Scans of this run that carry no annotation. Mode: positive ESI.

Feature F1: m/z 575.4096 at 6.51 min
575.4147 [100] 119.0874 [16] 227.1334 [15] 573.4297 [11] 141.0645 [10] 125.0997 [10] 298.2139 [10] 125.0830 [9] 105.1089 [9] 573.3429 [9] 235.0977 [9] 189.1147 [9] 203.1010 [9] 134.0652 [9] 300.1946 [9] 367.2867 [9] 165.0913 [8] 211.1687 [8] 134.0905 [8] 179.1443 [8] 373.2220 [8] 399.3123 [8] 448.1603 [8] 215.1379 [8] 239.1363 [8] 375.2001 [8] 95.0922 [8] 377.2223 [8]

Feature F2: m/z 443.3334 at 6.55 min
443.3342 [100] 95.0898 [12] 427.3622 [9] 199.1051 [7] 389.0566 [6] 441.3087 [6] 99.0435 [6] 193.1786 [6] 300.1844 [5] 381.1819 [5] 316.1737 [5] 391.3343 [5] 115.0776 [5] 143.0134 [5] 159.1164 [5] 265.2520 [5] 187.1504 [5] 181.0450 [4] 324.3159 [4] 441.3779 [4]

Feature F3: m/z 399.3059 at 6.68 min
399.3045 [100] 296.2920 [73] 317.1429 [9] 297.2914 [9] 310.3060 [8] 194.0920 [6] 111.0790 [6] 349.3464 [6] 133.1024 [6] 282.2215 [6] 239.2333 [5] 111.0070 [4]

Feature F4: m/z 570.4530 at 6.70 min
255.2281 [100] 283.2601 [38] 256.2346 [31] 133.0857 [31] 89.0592 [20] 371.2211 [17] 177.1114 [13] 425.2076 [12] 178.1129 [11] 227.0981 [11] 399.2311 [10] 362.1836 [10] 183.2086 [9] 203.0739 [9] 149.0947 [9] 284.2675 [9] 327.1967 [9] 89.0803 [8] 269.2327 [8] 333.1835 [8] 249.0937 [8] 157.0960 [7] 329.2568 [7] 527.3909 [7] 135.1038 [7] 137.1368 [7] 152.1387 [7] 183.1068 [7]

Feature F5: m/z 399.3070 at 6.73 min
399.3067 [100] 296.2933 [15] 297.2923 [6] 129.0163 [4] 95.0868 [4] 296.2446 [4] 130.8993 [3] 332.2133 [3] 129.0636 [3] 326.7154 [3] 225.1704 [3] 397.3318 [3] 146.0629 [2] 321.2405 [2] 239.2418 [2] 310.3095 [2]

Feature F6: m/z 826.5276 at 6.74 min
283.2623 [100] 133.0861 [18] 284.2676 [18] 177.1108 [17] 311.2921 [7] 265.1635 [5] 159.1000 [4] 89.0597 [4] 824.4913 [4] 87.0448 [4] 178.1139 [3] 283.1744 [3] 285.2687 [3] 824.9908 [3] 117.0905 [3] 144.9222 [3] 287.1497 [3] 125.1372 [3] 131.0705 [3] 184.0721 [3] 95.0846 [2] 371.3139 [2] 221.1373 [2] 463.2378 [2] 657.3768 [2] 377.2090 [2] 789.4692 [2] 80.0574 [2]

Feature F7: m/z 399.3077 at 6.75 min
399.3082 [100] 296.2941 [21] 297.2968 [8] 353.3378 [4] 190.9568 [4] 287.2697 [4] 111.1192 [4] 310.2860 [4] 221.0273 [3] 85.0985 [3] 201.1640 [3] 109.1016 [3] 382.1497 [3] 315.1009 [3] 129.0175 [3] 263.0073 [3] 110.1067 [2]

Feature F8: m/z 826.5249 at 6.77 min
283.2624 [100] 133.0854 [22] 284.2667 [21] 824.7426 [12] 177.1119 [11] 327.2890 [7] 221.1445 [7] 166.0880 [6] 270.3130 [6] 283.1763 [5] 144.0749 [5] 823.5301 [5] 421.2393 [5] 823.4631 [5] 95.0856 [5] 327.2114 [4] 443.2621 [4] 657.3610 [4] 164.1101 [4] 201.1135 [4] 807.1144 [4] 824.4886 [4] 646.5772 [4] 661.3303 [4] 311.2964 [4] 582.5771 [4] 95.0572 [4] 336.6830 [4]

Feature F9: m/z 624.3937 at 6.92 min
622.0285 [100] 283.2610 [23] 540.0064 [14] 133.0866 [10] 284.2655 [10] 311.2933 [8] 177.1121 [8] 455.9849 [8] 89.0586 [7] 287.9481 [6] 175.1078 [5] 477.9881 [5] 493.9882 [5] 243.1223 [5] 159.1172 [5] 481.2624 [5] 269.9384 [5] 621.4023 [5] 415.9785 [5] 353.9582 [4] 329.9678 [4] 263.1620 [4] 274.9337 [4] 391.9724 [4] 476.9958 [4] 558.0192 [4] 248.9792 [4] 314.3434 [4]

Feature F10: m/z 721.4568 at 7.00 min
311.2952 [100] 133.0871 [41] 283.2649 [28] 89.0596 [25] 721.4583 [17] 312.2945 [16] 719.4567 [13] 177.1122 [12] 221.1384 [11] 284.2714 [10] 719.5025 [8] 166.0924 [7] 283.1757 [7] 305.1570 [7] 102.0693 [6] 184.0772 [6] 371.2395 [6] 113.0628 [6] 163.1117 [6] 80.0576 [5] 533.3422 [5] 393.2077 [5] 243.1193 [5] 421.2436 [5] 507.2896 [5] 472.2897 [5] 313.2986 [4] 190.1202 [4]

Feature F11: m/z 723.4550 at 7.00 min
311.2950 [100] 133.0855 [23] 312.2971 [23] 177.1119 [15] 283.2652 [10] 117.0912 [9] 89.0594 [8] 313.2994 [8] 221.1393 [7] 102.0696 [6] 721.4490 [6] 377.2158 [6] 309.1851 [5] 283.1714 [5] 284.2684 [5] 723.4471 [5] 201.1108 [4] 355.3216 [4] 305.1602 [4] 333.1901 [4] 184.0708 [4] 613.3411 [4] 239.1474 [4] 265.1689 [4] 522.2794 [4] 276.2166 [3] 720.4459 [3] 115.0748 [3]

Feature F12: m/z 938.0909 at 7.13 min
311.2932 [100] 312.2955 [25] 177.1126 [18] 133.0862 [17] 89.0597 [15] 283.1738 [8] 117.0905 [6] 284.1722 [5] 377.2142 [5] 210.1164 [4] 221.1403 [4] 485.3085 [4] 833.4680 [4] 355.3185 [4] 144.0775 [4] 97.0627 [4] 481.2570 [4] 421.2277 [4] 333.1853 [4] 175.0947 [4] 309.2878 [4] 331.1750 [4] 93.0714 [3] 221.1141 [3] 375.2007 [3] 343.2453 [3] 353.2159 [3] 934.5732 [3]

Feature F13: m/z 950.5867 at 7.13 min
311.2942 [100] 133.0871 [52] 177.1113 [35] 312.3005 [23] 947.5898 [21] 421.2479 [18] 463.2412 [17] 255.1453 [17] 167.1054 [16] 178.1216 [15] 149.0819 [14] 935.1349 [14] 616.4249 [12] 372.1865 [12] 163.1085 [12] 249.1638 [11] 947.6788 [11] 758.0323 [11] 876.5545 [11] 97.0260 [10] 191.1735 [10] 355.3121 [10] 384.2000 [10] 777.4605 [10] 843.9918 [10] 123.1140 [10] 199.1239 [10] 221.1178 [10]

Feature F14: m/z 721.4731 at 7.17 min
283.2628 [100] 311.2937 [29] 284.2659 [20] 133.0866 [13] 89.0608 [6] 177.1115 [6] 377.2131 [6] 221.1378 [5] 312.2976 [5] 283.1766 [3] 421.2436 [3] 188.1019 [3] 285.2698 [3] 239.2370 [2] 313.2992 [2] 719.4388 [2] 95.0869 [2] 102.0705 [2] 701.3958 [2] 265.1632 [2] 175.0966 [2] 595.3252 [2] 146.0933 [2] 331.1731 [2] 144.0788 [2] 287.1473 [2] 513.3391 [1] 413.2501 [1]

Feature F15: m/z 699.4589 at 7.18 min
283.2633 [100] 311.2942 [34] 284.2656 [18] 133.0865 [14] 177.1123 [8] 312.2978 [7] 89.0601 [4] 221.1387 [3] 333.1889 [3] 283.1753 [2] 377.2121 [2] 285.2683 [2] 188.1047 [2] 87.0450 [2] 124.0818 [2] 166.0888 [2] 144.0757 [2] 421.2399 [2] 210.1175 [2] 239.1507 [1] 265.1602 [1] 109.1016 [1] 199.0959 [1] 499.3260 [1] 102.0677 [1] 513.3419 [1] 525.2826 [1] 239.2360 [1]

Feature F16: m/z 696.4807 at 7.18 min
283.2635 [100] 311.2943 [29] 284.2666 [19] 133.0862 [12] 177.1121 [11] 312.2976 [7] 89.0609 [5] 377.2153 [4] 144.0776 [4] 166.0910 [3] 283.1768 [3] 421.2379 [2] 188.1017 [2] 333.1889 [2] 285.2706 [2] 221.1400 [2] 210.1157 [2] 287.1452 [1] 485.3052 [1] 239.1512 [1] 463.2513 [1] 309.1913 [1] 175.0957 [1] 146.0927 [1] 199.0960 [1] 102.0688 [1] 232.1302 [1] 457.2775 [1]

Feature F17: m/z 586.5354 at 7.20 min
304.2599 [100] 305.2630 [21] 311.2903 [5] 283.2646 [4] 133.0881 [3] 177.1136 [3] 89.0583 [3] 411.3593 [3] 285.2784 [2] 317.1689 [2] 306.2651 [2] 304.2133 [2] 329.3094 [2] 283.1731 [2] 567.4380 [2] 568.4463 [2] 90.0628 [1] 221.1377 [1] 284.2652 [1] 143.0869 [1] 141.1676 [1] 105.0700 [1] 167.0492 [1] 254.1432 [1] 273.1204 [1] 371.2301 [1] 304.6746 [1] 133.1282 [1]

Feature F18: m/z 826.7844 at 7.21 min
311.2943 [100] 312.2965 [18] 133.0853 [13] 177.1120 [10] 221.1369 [7] 89.0611 [7] 421.2361 [5] 144.0779 [5] 283.1783 [5] 283.2597 [4] 239.1456 [3] 333.1920 [3] 377.2168 [3] 313.2997 [3] 824.4869 [3] 159.1019 [3] 87.0433 [3] 175.0958 [3] 551.2981 [2] 210.1151 [2] 219.1190 [2] 131.0732 [2] 327.1972 [2] 465.2624 [2] 134.0875 [2] 771.4343 [2] 113.0585 [2] 179.1270 [2]

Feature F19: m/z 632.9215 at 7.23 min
283.2637 [100] 284.2669 [23] 311.2943 [6] 133.0866 [4] 177.1121 [3] 377.2148 [3] 89.0603 [2] 285.2685 [2] 333.1898 [2] 312.2972 [1] 421.2410 [1]

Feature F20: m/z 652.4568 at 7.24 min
283.2632 [100] 284.2666 [18] 133.0867 [18] 311.2956 [18] 177.1114 [7] 89.0619 [6] 312.2971 [5] 377.2132 [3] 109.1026 [3] 184.0731 [3] 331.1750 [3] 221.1389 [3] 144.0760 [2] 285.2735 [2] 333.1906 [2] 571.3895 [2] 166.0909 [2] 143.1087 [2] 131.0710 [2] 485.3079 [2] 107.0864 [2] 650.4461 [2] 239.2361 [2] 283.1707 [2] 635.4707 [2] 284.1747 [2] 599.4594 [2] 195.1224 [2]

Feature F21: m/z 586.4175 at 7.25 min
283.2638 [100] 284.2667 [18] 133.0868 [4] 89.0605 [2] 177.1132 [2] 377.2164 [2] 285.2702 [1] 333.1890 [1]

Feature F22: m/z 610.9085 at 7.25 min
283.2639 [100] 284.2671 [22] 133.0871 [5] 177.1128 [3] 377.2146 [3] 285.2704 [2] 311.2943 [2] 89.0602 [2] 333.1885 [2] 221.1382 [1]

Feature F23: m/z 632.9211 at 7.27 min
283.2630 [100] 284.2666 [34] 311.2938 [27] 133.0860 [15] 377.2151 [11] 177.1130 [10] 134.0957 [7] 463.2521 [6] 421.2382 [5] 629.4010 [5] 333.1919 [5] 311.2009 [5] 631.3287 [4] 303.1525 [4] 375.2043 [4] 89.0608 [4] 221.1450 [4] 111.0609 [4] 595.3387 [4] 285.2752 [4] 153.0947 [3] 192.1119 [3] 612.8546 [3] 219.2170 [3] 567.3035 [3] 299.2092 [3] 312.2998 [3] 90.0121 [3]

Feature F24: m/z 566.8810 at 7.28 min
283.2631 [100] 284.2665 [18] 133.0860 [4] 177.1119 [2] 377.2138 [2] 285.2685 [2] 333.1884 [2] 89.0603 [1] 95.0866 [1] 421.2419 [1]

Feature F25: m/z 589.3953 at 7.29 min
283.2632 [100] 284.2661 [25] 133.0863 [4] 177.1126 [4] 377.2135 [4] 311.2946 [4] 89.0599 [3] 333.1870 [3] 285.2697 [3] 421.2376 [2] 427.2696 [2] 457.2770 [2] 95.0859 [2] 312.2992 [2] 415.3392 [2] 507.2733 [2] 289.1656 [2] 221.1410 [2] 551.2996 [1] 469.3140 [1] 117.0913 [1] 109.1003 [1] 415.2301 [1] 419.2265 [1] 166.0892 [1] 283.1693 [1] 569.3091 [1] 111.1193 [1]

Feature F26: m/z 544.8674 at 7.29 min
283.2632 [100] 284.2665 [17] 133.0861 [3] 285.2686 [2] 377.2133 [2] 177.1111 [2] 89.0600 [1] 333.1880 [1] 95.0867 [1]

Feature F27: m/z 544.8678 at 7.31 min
283.2632 [100] 284.2664 [24] 133.0863 [4] 285.2693 [3] 377.2130 [3] 177.1127 [3] 89.0605 [2] 333.1850 [2] 421.2404 [2] 95.0860 [1] 457.2700 [1]

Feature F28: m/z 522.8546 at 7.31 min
283.2629 [100] 284.2661 [17] 133.0860 [3] 89.0603 [3] 377.2157 [3] 177.1121 [2] 285.2690 [2] 333.1874 [2] 95.0861 [1]

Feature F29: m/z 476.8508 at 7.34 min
283.2629 [100] 284.2670 [23] 285.2705 [4] 95.0857 [3] 89.0603 [3] 133.0864 [3] 377.2148 [3] 333.1871 [2] 251.0467 [2] 177.1112 [2] 437.2341 [1] 307.1087 [1] 421.2387 [1] 109.1020 [1] 363.1697 [1] 463.2511 [1] 457.2726 [1] 282.1498 [1]

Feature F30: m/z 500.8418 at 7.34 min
283.2631 [100] 284.2661 [16] 133.0856 [3] 89.0597 [3] 333.1885 [2] 285.2694 [2] 377.2151 [2] 95.0874 [1] 421.2397 [1]

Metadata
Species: Homo sapiens
Instrument: maXis
Material: hand skin swab
Side: Left
Extract: methanol 100%
Treatment: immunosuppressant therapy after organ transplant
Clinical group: transplant recipients, chronic illness
Time: clinic visit
Method: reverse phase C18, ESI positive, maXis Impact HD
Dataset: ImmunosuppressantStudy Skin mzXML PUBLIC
